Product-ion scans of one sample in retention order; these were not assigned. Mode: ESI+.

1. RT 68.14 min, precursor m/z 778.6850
```
165.9998 ... 11
183.9787 ... 11
392.4786 ... 12
479.3754 ... 100
494.3466 ... 13
507.5894 ... 15
521.4081 ... 7
575.5959 ... 12
589.6451 ... 28
603.6046 ... 19
617.6387 ... 11
654.6464 ... 37
760.9846 ... 15
761.6949 ... 10
```

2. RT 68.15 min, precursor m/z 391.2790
```
163.1029 ... 11
165.1238 ... 9
177.1153 ... 6
195.1509 ... 8
233.1929 ... 10
261.1092 ... 10
264.8887 ... 6
279.2368 ... 25
288.0758 ... 4
294.3634 ... 84
317.0468 ... 5
331.1531 ... 15
363.3641 ... 7
373.4122 ... 100
```

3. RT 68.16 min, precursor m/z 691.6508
```
95.0843 ... 61
97.0999 ... 100
109.0997 ... 44
111.1153 ... 63
121.0994 ... 25
123.1150 ... 25
125.1306 ... 16
135.1149 ... 27
149.1304 ... 18
184.0707 ... 16
247.2386 ... 19
265.2489 ... 49
339.2842 ... 57
691.6439 ... 76
```

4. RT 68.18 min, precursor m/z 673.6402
```
95.0843 ... 31
97.0999 ... 100
109.0997 ... 23
111.1153 ... 55
121.0995 ... 11
123.1152 ... 12
125.1307 ... 15
135.1150 ... 10
137.1305 ... 5
149.1302 ... 6
247.2386 ... 5
265.2485 ... 9
323.2890 ... 5
673.6389 ... 20
```

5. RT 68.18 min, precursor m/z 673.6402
```
205.0999 ... 4
219.1759 ... 5
233.1919 ... 4
247.2407 ... 6
261.1926 ... 5
275.2870 ... 4
303.3237 ... 4
307.3154 ... 5
323.2678 ... 5
373.3481 ... 54
391.4071 ... 100
417.4154 ... 6
655.6371 ... 17
656.5864 ... 4
```

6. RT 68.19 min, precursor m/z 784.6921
```
184.0533 ... 30
487.2648 ... 13
488.2471 ... 13
501.5426 ... 20
502.4205 ... 70
516.4905 ... 18
612.5950 ... 35
626.4855 ... 41
639.7794 ... 14
640.5787 ... 21
725.5765 ... 100
759.1360 ... 13
766.7610 ... 26
767.6948 ... 15
```

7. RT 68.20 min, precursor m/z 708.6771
```
184.0569 ... 7
339.3231 ... 10
340.3344 ... 7
369.3306 ... 7
425.4111 ... 9
426.4963 ... 9
648.6307 ... 6
663.5321 ... 34
667.2412 ... 12
673.6694 ... 7
690.7916 ... 100
691.5802 ... 45
692.5321 ... 6
708.6827 ... 40
```

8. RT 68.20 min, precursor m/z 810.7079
```
95.0847 ... 3
120.9648 ... 6
121.1003 ... 2
124.9982 ... 5
146.9797 ... 16
184.0705 ... 100
207.9949 ... 8
264.2645 ... 13
410.2013 ... 2
```

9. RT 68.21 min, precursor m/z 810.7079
```
500.3893 ... 12
545.3342 ... 15
555.6857 ... 17
589.2501 ... 11
618.8558 ... 12
630.6680 ... 85
632.7532 ... 15
639.3059 ... 11
648.6042 ... 29
749.6547 ... 10
751.6156 ... 100
752.5737 ... 36
767.5865 ... 18
768.9065 ... 10
```

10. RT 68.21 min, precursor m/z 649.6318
```
95.0844 ... 36
96.0876 ... 11
97.0999 ... 100
98.1033 ... 38
109.0998 ... 22
110.1028 ... 6
111.1154 ... 46
112.1186 ... 21
121.1001 ... 6
123.1152 ... 9
125.1307 ... 13
137.1303 ... 7
298.2790 ... 5
649.6324 ... 18
```

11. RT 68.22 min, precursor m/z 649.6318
```
263.3018 ... 5
297.3317 ... 6
366.3724 ... 6
367.7262 ... 8
373.4575 ... 23
374.3780 ... 52
375.3815 ... 57
391.4496 ... 34
392.3958 ... 100
443.6675 ... 9
547.5766 ... 5
593.5479 ... 10
631.6027 ... 34
632.4977 ... 18
```

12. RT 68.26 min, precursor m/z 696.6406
```
309.3427 ... 3
311.3057 ... 100
312.3691 ... 10
425.4949 ... 22
437.4697 ... 4
535.6548 ... 20
599.5042 ... 4
636.4615 ... 4
637.6382 ... 5
638.8290 ... 3
677.9979 ... 10
678.9110 ... 46
679.7012 ... 56
680.5546 ... 10
```

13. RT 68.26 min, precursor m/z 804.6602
```
184.0658 ... 100
185.0420 ... 38
207.0086 ... 4
501.5240 ... 4
519.5402 ... 4
522.7012 ... 4
531.4557 ... 5
549.6846 ... 4
587.6102 ... 7
615.5065 ... 6
762.7512 ... 5
779.1946 ... 4
786.7406 ... 16
787.7422 ... 5
```

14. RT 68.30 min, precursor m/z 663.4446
```
551.3802 ... 14
607.4357 ... 100
```

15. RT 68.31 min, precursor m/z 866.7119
```
93.0688 ... 4
95.0844 ... 12
109.0998 ... 11
121.0996 ... 8
123.1151 ... 4
131.0838 ... 5
135.1150 ... 5
146.9797 ... 9
184.0706 ... 100
207.9951 ... 6
521.4484 ... 41
567.4332 ... 6
595.4636 ... 5
683.6545 ... 5
```

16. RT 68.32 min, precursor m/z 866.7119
```
521.4904 ... 5
563.7470 ... 4
570.6211 ... 4
610.7236 ... 4
681.6641 ... 4
683.8253 ... 10
742.8163 ... 4
743.7480 ... 5
768.7354 ... 4
807.1014 ... 15
807.7733 ... 100
823.8109 ... 4
849.0088 ... 8
849.7843 ... 4
```

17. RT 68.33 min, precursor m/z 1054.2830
```
267.0234 ... 17
281.0766 ... 56
282.0860 ... 17
355.0931 ... 100
356.0881 ... 63
390.0472 ... 19
429.1179 ... 27
430.1418 ... 30
503.2539 ... 16
504.2964 ... 40
915.0483 ... 20
1019.8240 ... 16
1037.3132 ... 30
1039.0121 ... 18
```

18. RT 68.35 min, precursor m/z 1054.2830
```
281.0280 ... 34
340.9743 ... 23
354.9822 ... 100
389.9702 ... 14
429.0924 ... 49
503.1599 ... 33
577.1769 ... 14
607.5988 ... 10
992.4711 ... 10
994.8257 ... 11
1018.1858 ... 10
1027.6310 ... 12
1035.9734 ... 22
1037.1985 ... 28
```

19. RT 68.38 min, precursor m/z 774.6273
```
183.9794 ... 100
292.9735 ... 8
392.4255 ... 8
504.4150 ... 6
517.6300 ... 14
522.6595 ... 7
536.6202 ... 20
695.0142 ... 10
703.6870 ... 10
714.4868 ... 14
716.6896 ... 10
739.2690 ... 9
746.2366 ... 6
756.8450 ... 70
```

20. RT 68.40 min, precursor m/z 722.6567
```
133.0840 ... 4
184.0704 ... 100
185.0741 ... 28
186.0749 ... 13
```

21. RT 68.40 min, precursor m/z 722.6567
```
183.9773 ... 58
185.0014 ... 17
186.1122 ... 7
364.2460 ... 10
425.3752 ... 77
451.4318 ... 13
561.5533 ... 42
596.3969 ... 6
599.5863 ... 6
662.6274 ... 6
679.5565 ... 6
704.4806 ... 26
705.5127 ... 100
706.5289 ... 9
```

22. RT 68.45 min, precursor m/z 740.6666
```
439.4225 ... 4
467.4458 ... 76
468.2060 ... 2
495.4693 ... 100
523.4784 ... 64
551.5386 ... 28
```

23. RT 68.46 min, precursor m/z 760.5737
```
184.0075 ... 100
184.9883 ... 2
504.3383 ... 2
742.7583 ... 5
```

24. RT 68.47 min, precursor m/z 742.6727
```
95.0842 ... 6
184.0705 ... 100
467.4027 ... 12
468.4060 ... 39
469.4088 ... 39
495.4326 ... 12
496.4368 ... 31
497.4391 ... 39
524.4686 ... 18
525.4695 ... 24
537.5178 ... 7
552.5001 ... 7
553.5015 ... 18
683.4894 ... 20
```

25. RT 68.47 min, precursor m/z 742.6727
```
467.4611 ... 47
468.4231 ... 100
469.4400 ... 81
495.5146 ... 33
496.4709 ... 98
497.4693 ... 89
523.5251 ... 22
524.5106 ... 67
525.5149 ... 70
552.5179 ... 39
553.5384 ... 46
601.5327 ... 12
683.5184 ... 27
742.6747 ... 12
```

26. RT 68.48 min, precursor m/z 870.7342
```
184.0809 ... 100
464.4585 ... 20
490.4880 ... 20
543.4672 ... 44
573.5995 ... 27
586.7499 ... 20
588.5784 ... 34
589.5426 ... 15
726.7981 ... 16
746.9695 ... 26
811.4578 ... 21
837.0118 ... 30
852.2313 ... 39
853.1309 ... 21
```

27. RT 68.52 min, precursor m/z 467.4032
```
95.0843 ... 100
97.0999 ... 16
109.0997 ... 51
111.1154 ... 7
123.1152 ... 21
137.1305 ... 21
151.1455 ... 3
155.1407 ... 38
165.1613 ... 5
183.1716 ... 11
211.2021 ... 9
221.2223 ... 2
239.2332 ... 10
467.4023 ... 94
```

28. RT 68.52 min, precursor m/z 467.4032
```
95.1275 ... 3
109.0455 ... 20
111.1510 ... 6
123.1129 ... 16
125.1694 ... 4
137.1673 ... 23
151.1902 ... 5
155.0971 ... 76
165.1722 ... 5
183.2067 ... 43
211.1658 ... 46
221.2575 ... 11
239.2013 ... 100
449.2893 ... 6
```

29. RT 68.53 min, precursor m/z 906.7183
```
184.0006 ... 100
283.2716 ... 60
284.2421 ... 30
285.3119 ... 12
309.2560 ... 19
310.2846 ... 29
311.3148 ... 33
624.5424 ... 14
723.7400 ... 25
771.7916 ... 26
846.7972 ... 53
847.6301 ... 80
863.6154 ... 27
888.9792 ... 20
```

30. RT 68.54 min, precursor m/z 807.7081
```
184.1547 ... 14
465.4281 ... 8
498.6014 ... 8
517.5977 ... 8
521.2706 ... 10
569.6493 ... 10
625.7179 ... 25
637.6183 ... 9
640.6276 ... 9
646.7894 ... 11
673.7660 ... 9
749.6542 ... 100
750.5503 ... 13
791.8480 ... 9
```

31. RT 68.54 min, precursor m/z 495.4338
```
95.0843 ... 100
97.0999 ... 24
109.0998 ... 75
111.1153 ... 11
123.1152 ... 31
137.1305 ... 13
155.1407 ... 7
165.1614 ... 7
183.1714 ... 21
211.2023 ... 15
239.2336 ... 10
383.1354 ... 17
439.1968 ... 30
495.4327 ... 96
```

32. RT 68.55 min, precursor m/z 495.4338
```
109.0423 ... 23
123.0313 ... 19
125.0871 ... 5
137.1313 ... 8
155.1609 ... 7
165.1588 ... 12
183.1429 ... 65
211.1367 ... 61
221.2380 ... 8
239.1722 ... 67
267.2967 ... 5
383.1856 ... 7
439.1816 ... 100
440.1310 ... 19
```

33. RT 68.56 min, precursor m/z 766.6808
```
95.0843 ... 26
97.0999 ... 9
109.0997 ... 18
123.1151 ... 8
137.1304 ... 9
155.1407 ... 14
239.2331 ... 10
265.2486 ... 15
467.4022 ... 100
493.4178 ... 80
495.4331 ... 26
521.4479 ... 37
549.4796 ... 34
577.5102 ... 68
```

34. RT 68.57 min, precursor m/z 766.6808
```
439.5258 ... 3
467.4976 ... 100
468.1424 ... 3
493.5007 ... 62
495.5026 ... 26
521.5162 ... 35
523.5579 ... 3
549.5503 ... 37
577.5829 ... 83
578.2461 ... 3
605.6021 ... 2
749.6873 ... 18
```

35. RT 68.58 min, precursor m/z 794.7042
```
95.0843 ... 9
109.0997 ... 6
146.9793 ... 9
184.0704 ... 100
493.4171 ... 10
494.4210 ... 30
495.4247 ... 26
522.4515 ... 11
523.4548 ... 13
576.4970 ... 6
577.5034 ... 8
604.5286 ... 5
605.5317 ... 12
735.5128 ... 6
```

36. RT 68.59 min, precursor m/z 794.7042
```
493.4703 ... 33
494.4791 ... 100
495.4769 ... 93
521.5115 ... 18
522.5151 ... 37
523.4795 ... 44
548.5411 ... 9
549.5817 ... 18
576.5728 ... 21
577.5641 ... 32
604.5735 ... 29
605.5973 ... 62
735.5356 ... 15
777.7433 ... 59
```

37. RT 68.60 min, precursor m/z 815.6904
```
184.0311 ... 46
477.5628 ... 11
547.3761 ... 11
549.4413 ... 16
559.7167 ... 17
561.8373 ... 10
575.5424 ... 8
587.7357 ... 11
589.7932 ... 8
617.6082 ... 9
670.0509 ... 8
671.6783 ... 12
797.8182 ... 29
799.7555 ... 100
```

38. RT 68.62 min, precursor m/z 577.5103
```
95.0843 ... 47
97.0999 ... 22
109.0997 ... 34
111.1153 ... 9
121.0994 ... 17
123.1151 ... 17
135.1149 ... 19
137.1306 ... 8
149.1303 ... 9
151.1457 ... 5
239.2332 ... 12
247.2384 ... 8
265.2487 ... 19
577.5101 ... 100
```

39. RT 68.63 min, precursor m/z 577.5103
```
135.0895 ... 8
137.1395 ... 6
149.0606 ... 6
151.0779 ... 6
165.0723 ... 6
237.2049 ... 5
239.1456 ... 49
247.1672 ... 25
265.1958 ... 100
266.2091 ... 8
293.2852 ... 4
313.2240 ... 22
321.2078 ... 17
503.4883 ... 17
```

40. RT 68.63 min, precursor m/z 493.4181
```
95.0844 ... 63
97.1000 ... 17
107.0841 ... 6
109.0998 ... 27
111.1154 ... 8
121.0995 ... 21
123.1153 ... 11
135.1149 ... 21
137.1306 ... 15
149.1303 ... 9
155.1409 ... 36
247.2385 ... 8
265.2489 ... 17
493.4182 ... 100
```

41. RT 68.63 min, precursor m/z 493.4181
```
109.0034 ... 5
121.1165 ... 6
123.1215 ... 6
135.0504 ... 7
137.1584 ... 7
149.0587 ... 7
155.1066 ... 40
183.1381 ... 13
229.2220 ... 10
247.2104 ... 18
265.2357 ... 100
293.2737 ... 8
321.3886 ... 25
419.5167 ... 7
```

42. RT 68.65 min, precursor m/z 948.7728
```
93.0685 ... 16
95.0842 ... 38
97.0996 ... 11
107.0840 ... 15
109.0997 ... 59
119.0842 ... 9
121.0994 ... 18
123.1153 ... 14
125.0943 ... 7
135.1146 ... 16
149.1305 ... 8
155.1047 ... 7
184.0704 ... 100
265.2477 ... 7
```

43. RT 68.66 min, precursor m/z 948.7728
```
463.4895 ... 24
491.4615 ... 43
493.4036 ... 91
507.4655 ... 51
509.3796 ... 24
601.5538 ... 100
603.6221 ... 31
761.6930 ... 57
763.6833 ... 26
771.7802 ... 21
772.7268 ... 27
789.7295 ... 34
790.7216 ... 33
803.7931 ... 44
```

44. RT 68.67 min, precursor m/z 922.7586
```
297.2111 ... 23
309.2999 ... 20
518.5417 ... 22
535.6960 ... 16
575.7200 ... 16
595.5902 ... 59
641.7042 ... 63
643.5237 ... 48
645.5510 ... 19
735.7139 ... 22
863.8174 ... 100
865.1105 ... 28
904.3198 ... 22
905.4574 ... 59
```

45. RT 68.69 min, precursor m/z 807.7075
```
185.1354 ... 36
374.0412 ... 33
412.7225 ... 19
483.5239 ... 22
505.6852 ... 25
521.4169 ... 19
575.7220 ... 20
615.8407 ... 44
645.4792 ... 45
677.8025 ... 34
705.5333 ... 42
709.4937 ... 28
749.4968 ... 100
789.7819 ... 64
```

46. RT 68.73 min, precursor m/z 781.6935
```
293.1206 ... 18
311.2216 ... 45
329.1320 ... 5
367.3003 ... 5
453.4830 ... 100
503.4446 ... 4
539.5981 ... 8
541.4362 ... 11
563.4548 ... 8
609.6044 ... 38
657.6486 ... 10
727.5975 ... 4
763.6853 ... 18
777.8595 ... 4
```

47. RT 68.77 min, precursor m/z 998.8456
```
313.2858 ... 26
339.3561 ... 3
427.4105 ... 16
535.6388 ... 4
537.5551 ... 100
553.6144 ... 4
555.4995 ... 41
563.7325 ... 14
581.6871 ... 6
716.4019 ... 5
739.7238 ... 6
963.8489 ... 12
980.2145 ... 8
981.3191 ... 11
```

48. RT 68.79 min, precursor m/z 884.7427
```
184.0492 ... 73
537.8792 ... 100
567.8174 ... 35
600.5644 ... 59
601.5980 ... 49
602.6791 ... 84
603.5673 ... 100
617.6602 ... 72
629.6206 ... 38
631.6354 ... 75
743.9829 ... 35
752.8208 ... 37
782.9878 ... 55
867.7722 ... 60
```

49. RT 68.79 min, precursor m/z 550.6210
```
221.2100 ... 5
237.0584 ... 12
238.1584 ... 8
239.2256 ... 26
268.2917 ... 5
298.3528 ... 4
313.2564 ... 10
314.3026 ... 15
467.2724 ... 6
495.2589 ... 100
533.3983 ... 12
```

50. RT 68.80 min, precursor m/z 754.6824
```
95.0844 ... 100
97.0999 ... 30
109.0998 ... 81
111.1154 ... 18
123.1152 ... 47
137.1305 ... 19
211.2024 ... 19
239.2334 ... 12
467.4026 ... 13
481.4183 ... 52
495.4333 ... 43
509.4490 ... 67
523.4645 ... 23
537.4796 ... 23
```

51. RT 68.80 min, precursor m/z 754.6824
```
392.2424 ... 9
481.4818 ... 27
495.4801 ... 27
509.4573 ... 47
510.0878 ... 4
523.5260 ... 23
537.5269 ... 18
565.5542 ... 12
613.7182 ... 5
695.5027 ... 30
735.7351 ... 19
736.7349 ... 28
737.6692 ... 5
754.6909 ... 100
```

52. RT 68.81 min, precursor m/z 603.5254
```
93.0687 ... 10
95.0844 ... 55
97.1000 ... 27
107.0842 ... 10
109.0998 ... 39
111.1154 ... 15
121.0995 ... 33
123.1152 ... 19
135.1150 ... 33
137.1306 ... 9
149.1304 ... 17
247.2385 ... 15
265.2490 ... 32
603.5257 ... 100
```

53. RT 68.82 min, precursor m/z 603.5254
```
149.0924 ... 9
245.2769 ... 7
247.2425 ... 24
265.2411 ... 100
266.2113 ... 23
319.2284 ... 15
320.2655 ... 10
321.2800 ... 30
339.3613 ... 19
347.2780 ... 9
529.4310 ... 30
547.6304 ... 12
585.5714 ... 10
586.6558 ... 10
```

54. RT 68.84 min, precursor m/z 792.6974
```
465.4037 ... 12
467.4380 ... 12
491.4362 ... 16
493.4305 ... 100
495.4686 ... 98
519.4951 ... 49
521.4736 ... 50
547.4952 ... 56
549.5341 ... 21
575.5031 ... 58
577.6155 ... 11
603.5427 ... 70
631.5544 ... 11
775.7727 ... 35
```

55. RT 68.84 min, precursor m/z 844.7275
```
95.0843 ... 6
109.0997 ... 4
121.0994 ... 3
123.1152 ... 3
124.9980 ... 3
135.1149 ... 3
184.0704 ... 100
185.0741 ... 6
237.2176 ... 3
545.4473 ... 5
547.4636 ... 14
573.4790 ... 17
575.4951 ... 3
601.5110 ... 4
```

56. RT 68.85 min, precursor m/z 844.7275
```
184.0484 ... 56
185.1903 ... 29
464.4480 ... 57
504.7209 ... 30
520.9294 ... 34
590.5432 ... 29
591.3986 ... 64
593.3150 ... 66
633.5190 ... 33
647.1665 ... 53
785.6846 ... 55
826.7791 ... 100
828.0200 ... 31
828.6763 ... 30
```

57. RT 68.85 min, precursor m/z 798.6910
```
146.9796 ... 3
184.0704 ... 100
185.0741 ... 14
266.9854 ... 3
311.0570 ... 3
495.4245 ... 2
497.4409 ... 2
521.4385 ... 2
577.4990 ... 2
594.5786 ... 2
599.4871 ... 2
740.5504 ... 4
```

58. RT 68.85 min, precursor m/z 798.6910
```
184.1531 ... 28
454.5256 ... 52
517.3939 ... 65
518.5363 ... 37
542.4384 ... 46
543.5010 ... 41
545.4353 ... 27
547.5038 ... 97
570.4862 ... 27
610.5835 ... 31
627.7180 ... 42
740.6154 ... 100
781.6624 ... 58
782.7124 ... 66
```

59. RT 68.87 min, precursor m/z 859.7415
```
124.9977 ... 3
184.0704 ... 100
185.0740 ... 23
186.0747 ... 17
187.0782 ... 3
```

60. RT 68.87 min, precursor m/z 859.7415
```
183.9740 ... 55
185.0589 ... 18
186.0105 ... 8
474.5220 ... 6
561.5792 ... 6
603.5178 ... 7
604.5653 ... 7
675.6613 ... 15
717.8630 ... 6
718.7091 ... 10
719.7026 ... 100
800.8051 ... 7
842.7948 ... 19
843.7230 ... 38
```

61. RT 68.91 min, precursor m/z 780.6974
```
392.4283 ... 19
481.4682 ... 99
493.6030 ... 41
495.5497 ... 17
507.5121 ... 22
509.5447 ... 100
521.5857 ... 62
535.6878 ... 37
537.5583 ... 21
549.5400 ... 48
563.4536 ... 41
591.6630 ... 61
721.7607 ... 30
762.7069 ... 20
```

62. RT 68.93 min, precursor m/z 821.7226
```
93.0686 ... 13
95.0843 ... 54
96.0875 ... 22
97.0999 ... 17
109.0996 ... 34
110.1027 ... 15
121.0993 ... 23
123.1151 ... 20
124.1184 ... 11
135.1149 ... 14
184.0705 ... 100
185.0737 ... 17
522.4473 ... 12
523.4534 ... 11
```

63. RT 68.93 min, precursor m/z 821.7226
```
521.4420 ... 25
522.4958 ... 39
523.5945 ... 25
524.4838 ... 21
547.4913 ... 12
548.4824 ... 23
549.5050 ... 30
550.5768 ... 29
575.5431 ... 21
576.5472 ... 30
603.5847 ... 21
604.6196 ... 28
786.8442 ... 18
804.7566 ... 100
```

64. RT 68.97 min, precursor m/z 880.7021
```
184.0048 ... 68
535.6147 ... 2
594.6156 ... 2
697.6348 ... 5
739.7510 ... 5
820.6566 ... 31
821.7006 ... 100
822.5442 ... 3
837.7570 ... 13
```

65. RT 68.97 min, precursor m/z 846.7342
```
95.0843 ... 12
109.0997 ... 10
121.0995 ... 7
123.1151 ... 8
184.0705 ... 100
185.0741 ... 7
546.4510 ... 7
547.4611 ... 14
548.4670 ... 25
549.4706 ... 26
574.4822 ... 13
575.4859 ... 15
600.4975 ... 8
601.5010 ... 11
```

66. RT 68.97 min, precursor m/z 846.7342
```
546.5353 ... 8
547.5878 ... 15
548.5959 ... 39
549.5912 ... 17
573.7048 ... 12
574.6293 ... 16
575.6863 ... 23
600.6841 ... 7
601.6356 ... 12
603.6508 ... 13
786.7786 ... 9
811.9153 ... 17
828.6479 ... 13
829.7469 ... 100
```

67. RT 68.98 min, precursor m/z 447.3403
```
85.0881 ... 23
141.1272 ... 90
255.0979 ... 15
257.1817 ... 17
289.1621 ... 89
307.3745 ... 22
321.2474 ... 12
359.4067 ... 13
365.0914 ... 16
389.0863 ... 42
419.3105 ... 13
429.1802 ... 100
431.3576 ... 54
438.4686 ... 28
```

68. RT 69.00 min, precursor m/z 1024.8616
```
313.2814 ... 18
339.1862 ... 14
388.0497 ... 16
389.9781 ... 18
427.3029 ... 13
504.4771 ... 10
563.5945 ... 100
581.5951 ... 35
964.7679 ... 16
965.7423 ... 20
989.8735 ... 18
1006.0607 ... 37
1006.9839 ... 50
1007.9473 ... 27
```

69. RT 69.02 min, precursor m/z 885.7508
```
301.8395 ... 27
325.2815 ... 28
516.3025 ... 42
601.6629 ... 73
602.4762 ... 37
603.6969 ... 96
629.7983 ... 28
630.6513 ... 66
635.5336 ... 40
657.7397 ... 27
733.6962 ... 53
869.2008 ... 100
871.6155 ... 26
877.6799 ... 24
```

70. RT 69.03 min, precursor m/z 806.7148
```
95.0843 ... 7
109.0996 ... 5
123.1150 ... 4
184.0704 ... 100
185.0740 ... 22
186.0748 ... 9
507.4320 ... 18
509.4475 ... 6
521.4484 ... 10
535.4633 ... 13
547.4625 ... 5
561.4783 ... 7
575.4947 ... 4
589.5102 ... 7
```

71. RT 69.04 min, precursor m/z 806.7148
```
493.4863 ... 18
507.4150 ... 100
509.5671 ... 35
521.5071 ... 88
522.4272 ... 15
526.5785 ... 17
535.4823 ... 74
561.5437 ... 61
575.6266 ... 48
589.6317 ... 61
603.6495 ... 27
682.6658 ... 25
788.9474 ... 27
789.8508 ... 50
```

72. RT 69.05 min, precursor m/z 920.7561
```
311.2635 ... 9
573.4872 ... 13
599.6472 ... 53
601.6614 ... 25
621.5345 ... 17
623.6582 ... 28
625.6520 ... 10
649.7036 ... 12
737.7434 ... 24
860.8849 ... 8
861.7410 ... 94
862.7974 ... 8
902.9497 ... 12
903.8228 ... 100
```

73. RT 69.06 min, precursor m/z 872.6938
```
184.0281 ... 81
563.7550 ... 14
572.7046 ... 19
573.6121 ... 15
574.5193 ... 15
575.6240 ... 21
587.8287 ... 17
600.5369 ... 23
601.6631 ... 20
608.5273 ... 14
617.6438 ... 19
813.6455 ... 30
854.8839 ... 36
855.7716 ... 100
```

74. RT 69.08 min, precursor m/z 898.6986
```
184.0122 ... 85
517.3784 ... 22
595.5176 ... 31
597.5718 ... 72
615.6243 ... 25
617.6443 ... 35
619.5555 ... 100
621.6888 ... 44
643.6066 ... 53
645.5018 ... 28
671.5092 ... 23
711.8092 ... 20
880.0250 ... 90
880.9474 ... 63
```

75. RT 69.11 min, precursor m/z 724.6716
```
93.0685 ... 16
95.0842 ... 19
107.0839 ... 17
109.0996 ... 16
119.0838 ... 16
121.0994 ... 22
129.0521 ... 13
133.0990 ... 17
164.0062 ... 15
203.1760 ... 20
266.2804 ... 25
361.2681 ... 100
364.2571 ... 36
706.7247 ... 40
```

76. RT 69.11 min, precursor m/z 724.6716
```
361.2558 ... 27
364.2195 ... 100
425.3456 ... 44
439.4528 ... 8
451.4053 ... 55
453.4068 ... 22
479.4553 ... 33
535.5039 ... 20
563.5555 ... 22
666.4869 ... 14
681.4495 ... 23
705.7496 ... 45
706.6816 ... 75
707.6237 ... 95
```

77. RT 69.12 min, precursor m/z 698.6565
```
311.3070 ... 25
312.3391 ... 30
364.2633 ... 15
365.3538 ... 15
425.3965 ... 41
453.4223 ... 19
638.5789 ... 17
639.6661 ... 17
656.8308 ... 23
662.8029 ... 11
663.6608 ... 18
680.6281 ... 92
681.5404 ... 100
682.6163 ... 21
```

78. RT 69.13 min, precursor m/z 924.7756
```
464.4197 ... 73
492.4659 ... 78
520.4843 ... 53
546.6097 ... 35
593.6345 ... 40
595.5876 ... 37
621.6292 ... 48
643.4994 ... 100
645.5323 ... 97
864.5282 ... 31
865.6284 ... 95
866.6852 ... 32
905.8972 ... 56
907.0826 ... 89
```

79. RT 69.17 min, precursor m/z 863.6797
```
197.0228 ... 100
611.6296 ... 14
653.6840 ... 17
667.6807 ... 30
679.6013 ... 27
713.5564 ... 11
739.6675 ... 11
753.7317 ... 13
767.6313 ... 13
781.7081 ... 30
807.7350 ... 12
831.7367 ... 54
832.8230 ... 17
845.7214 ... 27
```

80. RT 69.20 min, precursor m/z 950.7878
```
93.0687 ... 13
95.0842 ... 47
97.0997 ... 25
107.0841 ... 14
109.0996 ... 100
111.1153 ... 11
121.0994 ... 32
135.1148 ... 23
149.1297 ... 11
154.1202 ... 12
155.1045 ... 17
265.2487 ... 15
306.0025 ... 12
493.3795 ... 17
```

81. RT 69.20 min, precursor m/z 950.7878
```
306.0571 ... 69
493.5543 ... 100
546.4653 ... 44
548.5602 ... 53
574.6105 ... 37
621.7171 ... 71
622.7366 ... 35
645.5938 ... 38
694.8199 ... 36
774.8268 ... 39
791.8003 ... 39
890.7992 ... 76
932.0182 ... 40
932.9900 ... 54
```

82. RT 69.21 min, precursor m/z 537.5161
```
95.0842 ... 95
97.0998 ... 39
109.0997 ... 62
123.1150 ... 38
149.0426 ... 21
239.2331 ... 33
281.0467 ... 24
281.2922 ... 24
282.2747 ... 100
297.2747 ... 34
299.0587 ... 24
299.3029 ... 25
300.0573 ... 21
537.5224 ... 72
```

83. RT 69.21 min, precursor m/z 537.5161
```
106.0824 ... 20
123.0849 ... 56
137.1236 ... 21
197.0285 ... 27
229.0776 ... 62
239.2878 ... 100
295.3388 ... 42
298.2938 ... 47
299.2693 ... 22
392.3516 ... 27
425.4239 ... 51
481.2707 ... 52
491.2760 ... 45
495.3828 ... 34
```

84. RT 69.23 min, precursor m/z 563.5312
```
121.0496 ... 36
191.1577 ... 23
221.2667 ... 16
225.2213 ... 15
239.2778 ... 22
265.1241 ... 14
281.2954 ... 13
291.3372 ... 14
295.2657 ... 23
307.3825 ... 100
309.3510 ... 15
313.2625 ... 34
327.2529 ... 28
353.1782 ... 15
```

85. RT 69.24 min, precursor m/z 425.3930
```
95.0844 ... 8
97.0999 ... 6
99.1153 ... 6
109.0995 ... 25
111.1155 ... 3
113.1311 ... 2
123.1154 ... 3
127.1099 ... 58
141.1612 ... 2
145.1201 ... 13
185.1507 ... 14
347.0048 ... 2
425.3938 ... 100
```

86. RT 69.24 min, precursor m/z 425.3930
```
95.1105 ... 6
99.1273 ... 40
113.1356 ... 23
123.1032 ... 18
127.1411 ... 44
137.1313 ... 8
141.1730 ... 30
145.1737 ... 11
169.1559 ... 20
225.1840 ... 47
263.2790 ... 42
281.2650 ... 100
369.3549 ... 8
407.1783 ... 10
```

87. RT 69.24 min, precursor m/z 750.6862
```
184.0704 ... 100
185.0742 ... 29
186.0749 ... 10
361.2691 ... 6
387.2838 ... 10
390.2762 ... 3
400.9915 ... 3
```

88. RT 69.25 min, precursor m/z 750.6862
```
184.0783 ... 94
185.0558 ... 39
186.0516 ... 11
364.2385 ... 47
387.3161 ... 21
390.3290 ... 59
451.4819 ... 43
589.6989 ... 23
691.7606 ... 9
707.6129 ... 29
731.8108 ... 15
732.6472 ... 55
733.6429 ... 43
750.6808 ... 100
```

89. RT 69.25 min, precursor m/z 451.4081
```
95.0843 ... 17
97.0999 ... 100
109.0997 ... 16
111.1153 ... 54
121.0995 ... 6
123.1151 ... 6
125.1306 ... 8
127.1099 ... 14
135.1149 ... 4
137.1307 ... 3
145.1204 ... 3
149.1299 ... 3
185.1505 ... 5
451.4080 ... 29
```

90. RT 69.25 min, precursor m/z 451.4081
```
95.0351 ... 10
109.0473 ... 24
121.0682 ... 14
123.0519 ... 11
135.0656 ... 15
137.1250 ... 10
149.0365 ... 15
151.1656 ... 9
162.9872 ... 8
191.1404 ... 14
205.1818 ... 8
219.2509 ... 10
289.2060 ... 38
307.3137 ... 100
```

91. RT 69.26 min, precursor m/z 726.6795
```
110.9527 ... 11
123.1153 ... 17
163.0303 ... 10
197.0777 ... 96
213.0883 ... 10
312.3146 ... 11
337.2696 ... 54
353.9380 ... 12
363.2840 ... 100
364.2564 ... 21
388.4085 ... 11
425.0683 ... 13
653.2303 ... 12
695.0043 ... 13
```

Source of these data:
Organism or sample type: Homo sapiens
Instrument: LTQ Orbitrap Velos
Sample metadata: treatment: pandemic H1N1 influenza virus (Cal04); extract: MPLEx chloroform/methanol, organic phase (lipids); method: lipidomics LC-MS/MS, positive mode, C18 column, LTQ Orbitrap Velos; strain: Calu-3; time: 24 h; material: cultured lung cells, lipid extract
Data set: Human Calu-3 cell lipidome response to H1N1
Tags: omics, lipidomics, H7N9
MassIVE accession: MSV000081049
